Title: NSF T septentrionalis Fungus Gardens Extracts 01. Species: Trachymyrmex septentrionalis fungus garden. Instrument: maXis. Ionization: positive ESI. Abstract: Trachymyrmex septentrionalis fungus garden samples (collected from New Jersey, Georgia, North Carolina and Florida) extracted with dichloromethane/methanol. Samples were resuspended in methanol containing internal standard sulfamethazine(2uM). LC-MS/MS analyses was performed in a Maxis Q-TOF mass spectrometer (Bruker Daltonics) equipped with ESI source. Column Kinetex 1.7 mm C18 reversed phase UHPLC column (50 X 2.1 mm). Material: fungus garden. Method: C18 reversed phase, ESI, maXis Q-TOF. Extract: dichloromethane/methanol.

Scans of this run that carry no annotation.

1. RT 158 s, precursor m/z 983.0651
No.	MZ	abundance (%)
1	301.0773	11
2	303.1162	6
3	309.0548	9
4	530.2071	8
5	563.9519	8
6	668.9818	7
7	730.9464	7
8	747.0905	7
9	782.9493	8
10	791.8067	6
11	798.9642	6
12	803.1294	7
13	857.0840	6
14	866.1323	9
15	880.0850	7
16	891.9424	6
17	921.5718	6
18	921.7454	6
19	922.0049	100
20	923.0001	22
21	923.0657	6
22	924.0383	6

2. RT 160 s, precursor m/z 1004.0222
No.	MZ	abundance (%)
1	185.0470	12
2	480.4824	16
3	503.2081	10
4	519.0129	9
5	635.0217	11
6	636.5806	10
7	648.8469	16
8	651.6240	11
9	654.8129	10
10	660.8624	9
11	664.1080	11
12	687.9698	10
13	724.5167	9
14	775.0312	9
15	788.0677	20
16	853.5583	11
17	866.0106	10
18	901.6772	10
19	922.0218	14
20	943.9839	100
21	944.0538	10
22	965.1812	9

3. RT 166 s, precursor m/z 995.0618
No.	MZ	abundance (%)
1	249.1054	11
2	305.2236	10
3	378.8503	12
4	480.4805	12
5	491.4250	10
6	522.2573	20
7	576.6519	12
8	609.5148	13
9	635.1483	12
10	657.8034	12
11	692.9781	13
12	696.4615	14
13	699.9748	17
14	770.8924	22
15	780.8558	12
16	800.9435	16
17	821.0511	12
18	843.8818	10
19	894.1119	10
20	921.9388	10
21	922.0094	100
22	923.0132	36

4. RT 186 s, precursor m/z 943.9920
No.	MZ	abundance (%)
1	214.9727	11
2	339.1035	6
3	478.9716	6
4	508.0121	9
5	549.4741	9
6	568.4356	9
7	573.0673	8
8	578.9872	7
9	583.2583	9
10	624.6327	9
11	657.4862	7
12	693.4837	6
13	712.4782	16
14	716.9042	9
15	729.9380	6
16	747.3293	7
17	763.2109	8
18	786.9644	7
19	790.0274	7
20	806.2517	6
21	809.0536	9
22	943.9814	100

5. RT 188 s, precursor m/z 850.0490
No.	MZ	abundance (%)
1	369.1518	5
2	377.1886	5
3	417.1802	4
4	426.1589	4
5	464.9175	5
6	511.2164	4
7	568.9965	5
8	599.1255	6
9	606.0236	5
10	620.9729	4
11	623.1956	5
12	629.2010	12
13	644.0352	5
14	655.9951	4
15	662.0457	5
16	667.9284	4
17	675.0599	4
18	675.9751	15
19	762.1223	5
20	808.0011	100
21	809.0134	19
22	810.0223	6

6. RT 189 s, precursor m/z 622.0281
No.	MZ	abundance (%)
1	296.9481	12
2	311.0982	5
3	317.9628	7
4	349.4135	6
5	352.0328	9
6	357.2363	6
7	392.0988	5
8	398.9620	5
9	444.0388	6
10	457.9835	6
11	463.9230	7
12	467.0182	5
13	475.9953	5
14	478.0034	5
15	486.2007	6
16	503.1699	5
17	504.1029	6
18	540.0145	7
19	544.8963	6
20	547.9822	6
21	558.0089	7
22	622.0281	100

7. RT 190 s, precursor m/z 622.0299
No.	MZ	abundance (%)
1	204.9739	7
2	249.0196	7
3	257.0657	11
4	269.9982	7
5	279.1230	11
6	359.0409	7
7	389.0036	8
8	393.9724	13
9	420.1045	8
10	423.0163	10
11	432.4708	12
12	435.0590	10
13	446.8924	7
14	455.9795	7
15	470.9789	6
16	477.9973	11
17	497.1969	10
18	504.0358	7
19	539.9999	18
20	541.0073	9
21	558.0127	6
22	622.0263	100

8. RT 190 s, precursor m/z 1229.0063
No.	MZ	abundance (%)
1	305.1347	18
2	307.2033	21
3	329.1186	17
4	379.1910	18
5	551.9568	14
6	573.1299	17
7	596.2244	18
8	672.9135	24
9	724.1063	11
10	741.0540	12
11	808.8603	10
12	883.2283	14
13	894.9479	16
14	915.4203	14
15	920.8058	29
16	922.3837	17
17	943.9912	12
18	949.0797	14
19	987.9712	11
20	998.6000	13
21	1087.8446	11
22	1229.0151	100

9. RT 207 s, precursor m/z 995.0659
No.	MZ	abundance (%)
1	309.1740	7
2	367.0897	9
3	477.0525	8
4	507.0109	9
5	545.2069	7
6	556.0980	10
7	570.7902	9
8	640.7896	8
9	666.6955	15
10	681.1608	10
11	698.3463	8
12	699.4106	7
13	734.1174	8
14	756.8989	11
15	789.0343	7
16	806.0300	9
17	831.8018	8
18	833.7357	7
19	844.2546	7
20	922.0106	100
21	923.0139	26
22	955.9814	8

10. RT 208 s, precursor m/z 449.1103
No.	MZ	abundance (%)
1	184.1221	7
2	193.0485	14
3	197.0964	10
4	228.9710	11
5	249.1068	10
6	258.0569	8
7	286.0198	7
8	287.0548	100
9	288.0608	18
10	316.0514	12
11	317.0311	19
12	323.1397	7
13	326.9771	8
14	334.0619	4
15	343.1938	8
16	347.1509	7
17	369.0075	8
18	377.0649	10
19	389.1723	6
20	395.1999	4
21	411.0476	9
22	432.8802	13

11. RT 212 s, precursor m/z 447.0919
No.	MZ	abundance (%)
1	207.0648	7
2	218.1146	6
3	225.0414	6
4	246.2851	5
5	249.0342	6
6	252.0875	6
7	271.0614	100
8	272.0628	15
9	274.0872	10
10	277.1044	7
11	283.0388	9
12	287.0466	9
13	314.9435	8
14	320.0016	5
15	354.0863	8
16	378.0698	5
17	387.1694	6
18	391.1665	4
19	394.8858	7
20	403.1365	7
21	422.9681	6
22	444.2401	4

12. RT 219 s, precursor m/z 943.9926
No.	MZ	abundance (%)
1	301.0805	20
2	391.1601	10
3	436.1196	11
4	451.4987	20
5	495.1215	15
6	511.2260	15
7	571.5372	21
8	615.4927	13
9	677.2272	15
10	690.1247	16
11	705.0062	11
12	718.7144	14
13	721.0081	13
14	726.8853	19
15	727.9212	11
16	765.5878	22
17	768.9332	13
18	778.1266	12
19	800.9831	12
20	872.2188	11
21	922.0073	18
22	943.9996	100

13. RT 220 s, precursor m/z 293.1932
No.	MZ	abundance (%)
1	176.0255	17
2	194.0786	8
3	202.1121	8
4	212.0950	36
5	225.9505	4
6	230.1060	100
7	231.8682	8
8	239.0604	8
9	239.1037	24
10	245.0973	16
11	246.1041	10
12	248.1158	57
13	249.1180	12
14	251.0616	12
15	256.0213	10

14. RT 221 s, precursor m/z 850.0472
No.	MZ	abundance (%)
1	239.9779	9
2	268.1559	9
3	276.9243	8
4	491.9757	11
5	515.1420	9
6	542.0425	8
7	545.1937	9
8	608.9738	12
9	637.6006	11
10	647.9792	8
11	674.8738	12
12	690.9757	9
13	710.3381	12
14	713.1165	9
15	716.6226	14
16	729.1105	8
17	742.7643	12
18	777.2338	8
19	807.9996	100
20	808.1146	9
21	808.9976	24
22	815.2916	9

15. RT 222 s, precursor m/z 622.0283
No.	MZ	abundance (%)
1	233.0767	9
2	263.8251	10
3	269.0055	9
4	280.1055	9
5	285.0043	10
6	325.1708	11
7	335.0386	8
8	338.3994	10
9	389.0154	9
10	397.9155	8
11	439.9207	8
12	441.1351	16
13	451.0572	10
14	477.0107	10
15	479.2255	8
16	484.0094	11
17	508.9725	9
18	540.0104	15
19	571.1152	9
20	583.1769	13
21	590.1954	8
22	622.0324	100

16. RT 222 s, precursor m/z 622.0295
No.	MZ	abundance (%)
1	217.0738	11
2	226.9384	11
3	229.0491	14
4	236.0861	10
5	297.9612	15
6	373.0591	10
7	378.1698	11
8	398.0067	17
9	422.9677	9
10	427.4368	9
11	457.8413	11
12	479.2347	11
13	488.9058	12
14	505.1096	11
15	515.0171	10
16	531.2551	9
17	540.0109	34
18	551.1453	11
19	558.0358	11
20	566.9507	13
21	585.1000	12
22	622.0303	100

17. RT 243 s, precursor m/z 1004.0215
No.	MZ	abundance (%)
1	293.1997	15
2	323.1522	14
3	339.1646	14
4	379.0633	14
5	382.0655	16
6	581.2392	17
7	600.7054	16
8	641.1250	15
9	677.7214	13
10	693.6181	16
11	710.9590	13
12	719.9708	16
13	725.0290	14
14	735.3712	16
15	765.9246	13
16	789.3715	14
17	868.9199	17
18	909.1895	13
19	940.9501	13
20	943.9988	100
21	944.9951	24
22	976.1536	16

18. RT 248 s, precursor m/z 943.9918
No.	MZ	abundance (%)
1	266.1030	11
2	270.9662	9
3	279.9493	11
4	345.9251	14
5	347.1421	10
6	399.2666	10
7	533.0906	9
8	551.2661	11
9	558.5789	8
10	594.1377	14
11	611.0852	12
12	639.1597	10
13	647.2414	10
14	653.7112	10
15	661.9697	9
16	682.2907	9
17	731.3124	9
18	739.0782	10
19	748.0569	15
20	794.1865	14
21	889.0383	9
22	943.9847	100

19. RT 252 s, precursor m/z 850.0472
No.	MZ	abundance (%)
1	289.9036	8
2	305.1587	6
3	400.9384	8
4	416.1429	9
5	457.9080	7
6	469.2141	9
7	499.0193	6
8	511.7250	7
9	527.0496	13
10	543.7040	10
11	570.7403	9
12	571.5432	6
13	643.0493	8
14	667.1044	6
15	675.9755	11
16	697.0615	7
17	800.1522	8
18	807.7806	6
19	808.0016	100
20	808.9974	32
21	811.2974	8
22	848.3734	7

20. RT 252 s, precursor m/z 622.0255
No.	MZ	abundance (%)
1	267.1119	12
2	310.0240	7
3	317.0622	11
4	325.1796	9
5	338.1073	8
6	363.1787	9
7	370.2047	8
8	395.9576	7
9	401.2050	7
10	422.4576	7
11	440.8877	11
12	441.1518	8
13	474.5671	8
14	475.1969	8
15	497.1057	7
16	521.0190	7
17	540.0115	13
18	558.0120	7
19	561.3008	8
20	572.9980	7
21	585.0989	12
22	622.0306	100

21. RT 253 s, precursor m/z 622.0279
No.	MZ	abundance (%)
1	204.0724	11
2	217.0890	9
3	226.0441	10
4	273.0011	7
5	284.1184	7
6	285.9670	8
7	289.1559	7
8	317.0656	9
9	371.9594	10
10	393.9717	8
11	417.1594	8
12	424.2635	9
13	425.2006	7
14	428.0729	11
15	469.1810	9
16	495.0515	13
17	526.8460	11
18	529.2002	8
19	558.0329	7
20	590.2315	8
21	603.2873	9
22	622.0276	100

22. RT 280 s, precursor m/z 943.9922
No.	MZ	abundance (%)
1	256.0663	14
2	331.9306	16
3	375.1385	12
4	383.1447	11
5	423.3242	11
6	428.0381	14
7	448.7781	12
8	452.3233	17
9	510.1797	11
10	524.6064	15
11	643.8650	11
12	648.1921	12
13	677.5474	12
14	717.1213	11
15	721.1736	11
16	741.2104	11
17	790.0162	11
18	847.8364	11
19	849.0155	15
20	883.0488	13
21	904.4570	12
22	943.9943	100

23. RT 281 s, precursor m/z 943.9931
No.	MZ	abundance (%)
1	255.1050	10
2	411.0913	10
3	435.0013	14
4	484.9289	26
5	497.2754	14
6	497.3286	14
7	513.3506	10
8	547.2114	11
9	573.2169	10
10	585.4962	11
11	613.0289	11
12	628.0539	11
13	652.1138	10
14	667.0709	13
15	759.2281	11
16	779.1655	11
17	813.6076	12
18	823.4558	16
19	845.9207	11
20	847.3553	11
21	880.0251	10
22	943.9951	100

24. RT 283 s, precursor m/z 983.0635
No.	MZ	abundance (%)
1	289.1005	6
2	476.7832	6
3	497.0662	6
4	568.6594	5
5	568.9279	5
6	596.8975	6
7	609.0641	5
8	656.0269	6
9	669.3221	7
10	750.3754	6
11	752.0673	7
12	760.0934	6
13	791.2258	6
14	864.0660	5
15	874.8438	6
16	878.8201	5
17	922.0109	100
18	923.0065	21
19	923.0545	15
20	927.2231	6
21	980.4896	7
22	981.5145	6

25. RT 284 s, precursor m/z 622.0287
No.	MZ	abundance (%)
1	263.9813	8
2	274.9997	7
3	275.1277	10
4	293.0047	9
5	317.0656	6
6	354.4119	7
7	365.9946	9
8	382.9426	8
9	397.1540	10
10	416.2317	10
11	448.0635	7
12	469.1964	8
13	469.8874	8
14	476.0088	10
15	478.0111	9
16	487.0670	6
17	498.2597	7
18	499.3007	7
19	539.9930	13
20	558.0214	18
21	559.0228	8
22	622.0288	100

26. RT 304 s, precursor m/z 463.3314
No.	MZ	abundance (%)
1	184.0693	12
2	202.1323	21
3	222.0965	9
4	262.9183	10
5	265.1495	10
6	269.0022	5
7	278.9497	12
8	281.2259	16
9	302.9525	21
10	313.1000	11
11	322.9856	19
12	330.0000	14
13	336.9493	11
14	341.1114	10
15	344.9396	10
16	344.9832	11
17	380.3040	10
18	393.0688	9
19	397.3029	16
20	407.0237	8
21	461.3000	17
22	463.3298	100

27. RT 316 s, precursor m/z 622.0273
No.	MZ	abundance (%)
1	231.1723	19
2	251.2298	20
3	280.2700	16
4	301.0696	21
5	315.2392	16
6	333.1677	25
7	351.9664	16
8	397.3080	16
9	407.9303	16
10	433.1731	12
11	443.1921	20
12	443.9684	13
13	505.3741	13
14	530.8387	15
15	538.0348	12
16	539.9989	21
17	551.3140	12
18	557.0334	14
19	558.0256	31
20	585.2792	19
21	599.2665	14
22	622.0297	100

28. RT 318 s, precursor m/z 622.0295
No.	MZ	abundance (%)
1	225.1057	8
2	240.1571	13
3	258.8792	11
4	295.1525	7
5	366.1423	9
6	395.1895	9
7	416.9750	9
8	423.1047	13
9	455.9930	6
10	461.1230	9
11	477.9971	9
12	513.3325	7
13	536.6992	11
14	540.0111	10
15	553.2797	9
16	558.0230	8
17	558.3781	8
18	576.3011	7
19	585.5204	11
20	589.2105	7
21	620.3015	7
22	622.0325	100

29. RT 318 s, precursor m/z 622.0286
No.	MZ	abundance (%)
1	241.1411	7
2	282.0756	14
3	287.9466	14
4	303.1837	8
5	337.0250	8
6	342.8976	13
7	359.8904	7
8	380.9872	11
9	385.0032	20
10	397.3110	10
11	443.9744	12
12	445.8263	9
13	447.9316	8
14	503.3080	10
15	507.1102	7
16	507.2290	9
17	517.0106	9
18	520.9615	8
19	526.1825	7
20	540.0110	15
21	561.2491	12
22	622.0260	100

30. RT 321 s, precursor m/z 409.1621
No.	MZ	abundance (%)
1	189.7783	5
2	201.0041	14
3	216.9381	11
4	240.9450	12
5	252.9277	10
6	257.0684	4
7	261.1033	11
8	262.1066	7
9	267.0530	7
10	295.2020	16
11	299.9588	11
12	321.9575	4
13	330.9591	13
14	342.0405	19
15	350.1958	7
16	375.1731	9
17	376.0511	11
18	392.3531	7
19	409.1642	100

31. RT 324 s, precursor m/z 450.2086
No.	MZ	abundance (%)
1	175.0723	12
2	188.1436	26
3	189.1477	24
4	201.0990	10
5	207.1610	16
6	240.8893	11
7	243.0651	14
8	270.1435	23
9	273.1166	17
10	279.0321	18
11	283.2851	11
12	301.0573	21
13	330.1306	16
14	330.1672	19
15	331.1719	20
16	339.2329	13
17	390.1870	100
18	392.2820	10
19	409.1855	11
20	432.2839	15
21	433.1920	15
22	450.2071	48

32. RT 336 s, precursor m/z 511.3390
No.	MZ	abundance (%)
1	248.0214	13
2	254.9620	15
3	286.9205	11
4	291.0395	12
5	296.9010	17
6	299.0800	11
7	309.9668	12
8	328.8708	13
9	329.1327	11
10	333.1746	16
11	364.6764	17
12	368.9946	23
13	371.2759	19
14	377.0498	13
15	409.1237	13
16	441.3235	14
17	446.0172	13
18	453.9447	22
19	467.3543	22
20	492.3181	13
21	509.3246	40
22	511.3334	100

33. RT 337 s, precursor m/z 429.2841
No.	MZ	abundance (%)
1	184.0872	13
2	201.0815	10
3	211.0620	8
4	216.9517	16
5	220.0501	15
6	232.8798	13
7	243.1756	7
8	248.9095	9
9	258.9318	9
10	260.8689	14
11	285.0123	7
12	296.9163	5
13	300.8566	9
14	301.1731	9
15	328.9789	13
16	332.1900	8
17	352.0836	10
18	387.2358	8
19	396.2902	11
20	399.2147	7
21	426.0435	12
22	429.2803	100

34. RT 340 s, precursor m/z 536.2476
No.	MZ	abundance (%)
1	177.1651	8
2	197.1406	7
3	214.1600	37
4	215.1669	10
5	219.0274	8
6	262.0955	7
7	262.9571	9
8	305.1230	11
9	305.9837	7
10	327.9482	8
11	329.6616	13
12	333.2106	8
13	355.2596	8
14	356.1781	20
15	372.2115	8
16	416.2022	45
17	434.2696	7
18	463.2952	10
19	476.2250	100
20	477.2256	14
21	517.1743	7
22	536.2500	85

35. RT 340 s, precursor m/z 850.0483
No.	MZ	abundance (%)
1	308.0328	9
2	338.0765	7
3	339.0872	7
4	355.0787	12
5	396.2247	7
6	419.2007	6
7	517.8257	6
8	522.8466	6
9	529.9512	6
10	536.2471	7
11	542.1629	7
12	561.1370	18
13	562.1284	8
14	588.1237	6
15	662.8950	9
16	671.0139	9
17	708.2205	6
18	761.1659	7
19	779.1453	8
20	807.9971	100
21	809.0023	22
22	848.5372	7

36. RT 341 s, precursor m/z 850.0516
No.	MZ	abundance (%)
1	216.1254	8
2	307.0171	8
3	355.0789	14
4	356.0889	22
5	384.9607	11
6	395.0143	9
7	446.5308	9
8	449.9446	8
9	459.1224	8
10	490.3578	9
11	561.1298	35
12	562.1390	9
13	602.1312	10
14	642.2567	8
15	656.0687	10
16	670.9713	8
17	717.1536	9
18	807.9996	100
19	808.9874	22
20	809.9928	13
21	847.1814	15
22	848.2391	8

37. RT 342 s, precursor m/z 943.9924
No.	MZ	abundance (%)
1	269.0064	11
2	364.9658	13
3	410.2600	11
4	413.0106	18
5	499.3343	12
6	522.3361	14
7	609.3087	12
8	611.0674	12
9	627.7507	12
10	631.9559	12
11	665.6249	16
12	675.2945	18
13	717.0305	12
14	735.6656	12
15	748.2112	12
16	769.1295	12
17	838.1273	12
18	865.2410	12
19	906.9607	14
20	924.0028	10
21	925.5595	12
22	943.9896	100

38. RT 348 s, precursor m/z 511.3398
No.	MZ	abundance (%)
1	161.0709	13
2	203.1775	10
3	212.1508	9
4	268.1864	10
5	279.2131	11
6	287.1263	11
7	303.9771	11
8	327.1193	11
9	339.1154	9
10	349.2454	11
11	353.1700	9
12	366.2897	8
13	388.3311	7
14	394.9769	7
15	414.9285	11
16	428.2107	7
17	429.2588	7
18	436.8729	6
19	450.3034	9
20	493.0039	8
21	498.9756	6
22	511.3355	100

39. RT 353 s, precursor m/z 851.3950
No.	MZ	abundance (%)
1	272.1763	5
2	349.1651	4
3	393.9985	3
4	408.2192	4
5	435.2405	3
6	437.1901	100
7	438.1955	20
8	439.2003	7
9	502.3238	4
10	509.8553	3
11	551.1539	5
12	579.2430	3
13	613.4786	4
14	622.2877	4
15	686.2474	4
16	694.0227	4
17	708.0202	4
18	763.4426	4
19	791.3297	4
20	808.0038	65
21	809.0002	6
22	809.0533	4

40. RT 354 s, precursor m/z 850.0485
No.	MZ	abundance (%)
1	227.0681	7
2	242.1581	6
3	309.0481	8
4	425.9966	6
5	431.0024	11
6	437.1921	46
7	438.1996	19
8	439.2058	6
9	444.7507	7
10	501.2691	8
11	590.1828	7
12	591.5301	6
13	606.8484	7
14	611.2917	7
15	616.3531	7
16	649.4582	8
17	780.9178	6
18	783.4636	7
19	808.0020	100
20	809.0004	27
21	809.9921	7
22	837.3403	6

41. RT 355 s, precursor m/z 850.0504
No.	MZ	abundance (%)
1	243.8733	6
2	296.1329	5
3	404.0748	5
4	436.2346	5
5	437.1943	38
6	438.1945	15
7	438.8605	6
8	439.2003	7
9	565.0314	5
10	616.1031	5
11	623.3519	5
12	646.9590	6
13	647.0260	5
14	675.9633	5
15	685.8740	5
16	686.6243	5
17	735.3177	5
18	744.9790	5
19	800.0277	7
20	808.0007	100
21	808.9974	17
22	810.0223	5

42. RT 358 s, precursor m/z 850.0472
No.	MZ	abundance (%)
1	263.2050	10
2	294.0183	9
3	390.0402	10
4	415.2094	9
5	442.8714	10
6	451.3007	8
7	480.6689	9
8	510.9131	8
9	524.4747	8
10	559.0443	11
11	578.6318	11
12	583.9744	10
13	603.0057	8
14	636.1102	9
15	675.9717	9
16	711.4365	8
17	713.0162	9
18	734.0132	9
19	740.9773	12
20	757.4402	11
21	807.9976	100
22	809.0034	47

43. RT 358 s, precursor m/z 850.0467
No.	MZ	abundance (%)
1	321.3705	6
2	325.1507	5
3	332.9334	6
4	379.0317	6
5	414.0819	5
6	447.3025	5
7	464.7639	5
8	474.9704	5
9	503.1235	5
10	535.1536	5
11	552.8382	6
12	568.9557	4
13	571.2380	5
14	577.1431	5
15	605.2112	6
16	637.9985	5
17	648.9863	4
18	675.9691	10
19	729.0458	4
20	808.0020	100
21	809.0040	42
22	809.0981	5

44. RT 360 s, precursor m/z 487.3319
No.	MZ	abundance (%)
1	183.1204	11
2	215.1805	14
3	246.9222	11
4	252.1786	9
5	261.1171	12
6	279.1912	15
7	282.8920	11
8	318.8716	10
9	325.1276	13
10	338.9331	11
11	349.2535	9
12	360.9718	10
13	377.2004	11
14	380.9903	9
15	384.9108	10
16	414.2883	8
17	423.7856	12
18	430.9914	9
19	445.2898	13
20	467.3201	14
21	485.3237	52
22	487.3346	100

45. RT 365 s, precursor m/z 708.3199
No.	MZ	abundance (%)
1	185.1340	12
2	266.2019	10
3	300.0796	10
4	337.1050	25
5	338.1115	9
6	377.2263	9
7	379.9565	13
8	381.1432	11
9	391.2493	9
10	393.2412	13
11	410.0598	12
12	528.2484	9
13	551.8123	9
14	570.0891	9
15	588.2815	16
16	589.2877	15
17	594.3458	9
18	648.2982	47
19	649.2991	13
20	650.3091	11
21	663.3951	11
22	708.3183	100

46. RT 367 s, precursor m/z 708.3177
No.	MZ	abundance (%)
1	205.1208	12
2	229.1767	10
3	266.1895	19
4	299.1139	12
5	304.9911	12
6	338.1243	13
7	354.0196	11
8	381.1394	11
9	384.0728	10
10	395.1008	10
11	395.1231	15
12	397.9115	10
13	495.1221	13
14	528.2708	11
15	529.2761	11
16	532.1617	13
17	577.7271	10
18	588.2751	14
19	616.0760	15
20	648.2989	51
21	649.3026	29
22	708.3221	100

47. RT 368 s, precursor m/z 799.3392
No.	MZ	abundance (%)
1	232.9996	17
2	239.2397	16
3	270.1607	17
4	355.2159	15
5	381.1992	19
6	383.1317	15
7	388.8120	18
8	423.1089	17
9	451.0602	15
10	483.3398	17
11	484.2622	22
12	489.3282	19
13	490.2936	15
14	567.9664	17
15	596.0130	15
16	630.2341	18
17	635.5525	15
18	679.2713	20
19	680.3162	16
20	739.3248	42
21	785.1281	20
22	799.3348	100

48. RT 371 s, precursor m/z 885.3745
No.	MZ	abundance (%)
1	203.1154	7
2	301.1902	8
3	323.2393	10
4	349.2160	8
5	353.1693	14
6	363.0908	9
7	427.3462	7
8	523.2666	8
9	524.4645	8
10	563.4905	9
11	567.2711	9
12	580.9583	8
13	706.3023	7
14	739.0623	7
15	743.4719	8
16	765.3458	10
17	776.8607	9
18	824.2086	9
19	825.3554	24
20	826.3739	11
21	883.3900	8
22	885.3713	100

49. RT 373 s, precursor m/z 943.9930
No.	MZ	abundance (%)
1	373.9749	16
2	424.4731	14
3	449.2684	20
4	493.0482	17
5	506.2866	15
6	516.2415	15
7	542.3198	20
8	594.0635	16
9	620.8942	14
10	621.0870	16
11	639.2856	17
12	669.0683	15
13	676.7699	14
14	683.6227	19
15	689.4172	14
16	689.5927	14
17	691.3140	14
18	754.1426	17
19	805.0530	15
20	880.0825	18
21	887.2457	18
22	943.9972	100

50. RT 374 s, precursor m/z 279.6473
No.	MZ	abundance (%)
1	181.0261	100
2	184.0750	46
3	185.0795	51
4	192.0418	42
5	207.0557	52
6	222.0491	44
7	227.0343	58
8	235.1684	41
9	240.0969	38
10	251.0870	95
11	259.0342	20
12	260.1588	67
13	263.2299	42
14	270.0457	40
15	273.0081	47

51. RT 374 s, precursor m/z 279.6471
No.	MZ	abundance (%)
1	166.0784	60
2	184.0738	67
3	189.9628	38
4	197.1674	32
5	210.0893	39
6	210.9659	40
7	226.1251	32
8	230.9908	40
9	236.9961	28
10	240.1021	100
11	241.1114	47
12	256.0001	24
13	257.0527	49
14	262.0246	30
15	263.0816	78
16	276.0556	22

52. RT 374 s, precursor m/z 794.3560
No.	MZ	abundance (%)
1	221.1498	7
2	342.9291	5
3	352.2156	7
4	353.1448	8
5	353.2294	8
6	434.2279	7
7	445.2834	6
8	478.2184	5
9	483.2461	5
10	484.9091	6
11	496.1986	5
12	554.2790	6
13	560.4514	5
14	567.3042	8
15	580.1417	5
16	617.2507	5
17	617.9651	5
18	674.3013	15
19	734.3438	28
20	735.3413	19
21	735.5338	5
22	794.3552	100

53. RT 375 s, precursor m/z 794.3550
No.	MZ	abundance (%)
1	249.1080	6
2	254.2852	5
3	278.0905	4
4	292.2089	6
5	323.1565	4
6	337.2722	8
7	352.2309	6
8	353.2285	5
9	383.2559	5
10	385.2787	4
11	552.9771	6
12	554.2594	5
13	564.1153	4
14	674.3139	15
15	674.3792	4
16	675.3223	6
17	675.3580	5
18	729.3751	4
19	734.3415	23
20	735.3345	15
21	759.0804	4
22	794.3533	100

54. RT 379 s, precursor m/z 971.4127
No.	MZ	abundance (%)
1	221.1287	10
2	231.1034	8
3	242.9319	9
4	433.2277	9
5	436.1724	12
6	449.9840	9
7	456.7161	8
8	495.0766	12
9	542.3178	15
10	601.1479	8
11	611.2668	8
12	627.0107	7
13	743.2436	7
14	746.4836	8
15	776.6345	8
16	779.4926	8
17	809.0675	9
18	853.7395	9
19	911.3716	19
20	911.4186	11
21	912.4027	15
22	971.4093	100

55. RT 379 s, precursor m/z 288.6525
No.	MZ	abundance (%)
1	184.0739	36
2	192.9596	32
3	204.0995	20
4	212.0282	28
5	212.9623	32
6	215.1023	21
7	221.0440	23
8	226.0061	29
9	229.0790	38
10	236.9784	28
11	237.9893	25
12	238.0088	44
13	240.0988	100
14	253.1459	36
15	254.9976	32
16	256.0065	46
17	258.0328	24
18	259.0158	27

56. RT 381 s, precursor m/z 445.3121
No.	MZ	abundance (%)
1	189.1430	7
2	195.1108	4
3	207.2124	4
4	222.1442	4
5	261.2045	3
6	264.9492	4
7	272.2148	4
8	278.1408	3
9	298.0913	5
10	299.1963	4
11	311.1436	3
12	320.9520	3
13	324.9982	4
14	342.7740	4
15	365.2771	4
16	380.1537	5
17	388.0164	3
18	391.2860	3
19	392.8024	4
20	393.2020	3
21	405.2363	4
22	445.3115	100

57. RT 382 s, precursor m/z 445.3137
No.	MZ	abundance (%)
1	169.1048	7
2	215.1058	6
3	218.1048	5
4	219.0466	4
5	248.1276	2
6	249.1191	7
7	269.1870	5
8	296.9267	3
9	301.2238	3
10	306.9080	5
11	322.9943	7
12	329.0800	4
13	333.0112	4
14	333.1650	7
15	351.1601	10
16	377.0684	5
17	384.3314	5
18	385.0431	4
19	394.0738	3
20	398.2648	3
21	417.2734	5
22	445.3128	100

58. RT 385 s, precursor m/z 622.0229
No.	MZ	abundance (%)
1	283.0176	8
2	311.1929	11
3	325.2242	9
4	337.1058	12
5	352.9403	6
6	390.0413	8
7	418.0213	11
8	428.9894	9
9	439.0461	14
10	453.2275	8
11	472.1835	10
12	491.0616	11
13	504.1630	13
14	535.2377	14
15	540.0273	6
16	561.2059	6
17	575.4330	7
18	584.3502	12
19	599.1938	7
20	603.3243	7
21	619.4342	8
22	622.0295	100

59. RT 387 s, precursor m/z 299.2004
No.	MZ	abundance (%)
1	169.0989	8
2	171.1179	8
3	185.1290	10
4	186.1331	10
5	193.1269	9
6	196.1241	6
7	197.1334	13
8	199.0737	7
9	202.1476	9
10	204.9757	9
11	210.1396	13
12	227.0410	6
13	227.1364	10
14	253.1931	13
15	254.2144	7
16	257.2755	10
17	264.2627	8
18	282.2810	13
19	284.1704	26
20	284.2785	9
21	286.1773	9
22	299.2021	100

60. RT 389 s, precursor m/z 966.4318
No.	MZ	abundance (%)
1	221.1298	5
2	241.0897	6
3	255.1131	4
4	404.2637	6
5	476.2874	4
6	576.1873	6
7	584.0555	5
8	596.2344	5
9	596.2910	5
10	611.3769	6
11	614.8202	6
12	667.7607	5
13	706.0336	4
14	733.9395	5
15	751.5485	5
16	753.0289	4
17	906.4029	10
18	907.4147	9
19	911.3846	9
20	922.0098	5
21	959.5328	5
22	966.4321	100

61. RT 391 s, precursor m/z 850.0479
No.	MZ	abundance (%)
1	225.0989	10
2	247.0156	9
3	338.1499	7
4	363.1331	7
5	415.2240	9
6	456.9350	7
7	482.0125	7
8	513.0255	8
9	518.3116	7
10	528.0611	9
11	575.5027	9
12	598.1839	10
13	603.0400	7
14	620.0898	11
15	632.1352	10
16	633.4261	8
17	673.5977	9
18	675.9784	14
19	808.0060	100
20	808.9985	12
21	836.3100	9
22	848.3920	7

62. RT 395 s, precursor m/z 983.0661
No.	MZ	abundance (%)
1	197.8665	10
2	233.0714	13
3	319.2207	9
4	355.9636	11
5	481.3320	11
6	524.3484	8
7	544.3512	12
8	565.3365	11
9	658.7368	12
10	684.1353	15
11	715.0797	12
12	767.3206	9
13	774.0432	10
14	815.7593	9
15	838.7073	11
16	846.4160	8
17	850.9489	10
18	922.0110	100
19	922.1140	9
20	922.1974	13
21	923.0071	23
22	966.3200	10

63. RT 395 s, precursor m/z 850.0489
No.	MZ	abundance (%)
1	173.0188	11
2	210.0242	14
3	225.1054	12
4	276.9422	17
5	285.1304	10
6	338.2020	10
7	352.8242	12
8	376.2516	13
9	381.1364	10
10	398.7832	10
11	408.2104	15
12	493.2292	11
13	500.0864	20
14	512.2719	10
15	523.4896	9
16	531.8263	13
17	572.7252	9
18	575.5013	11
19	596.2917	11
20	749.4185	14
21	808.0063	100
22	808.9971	28
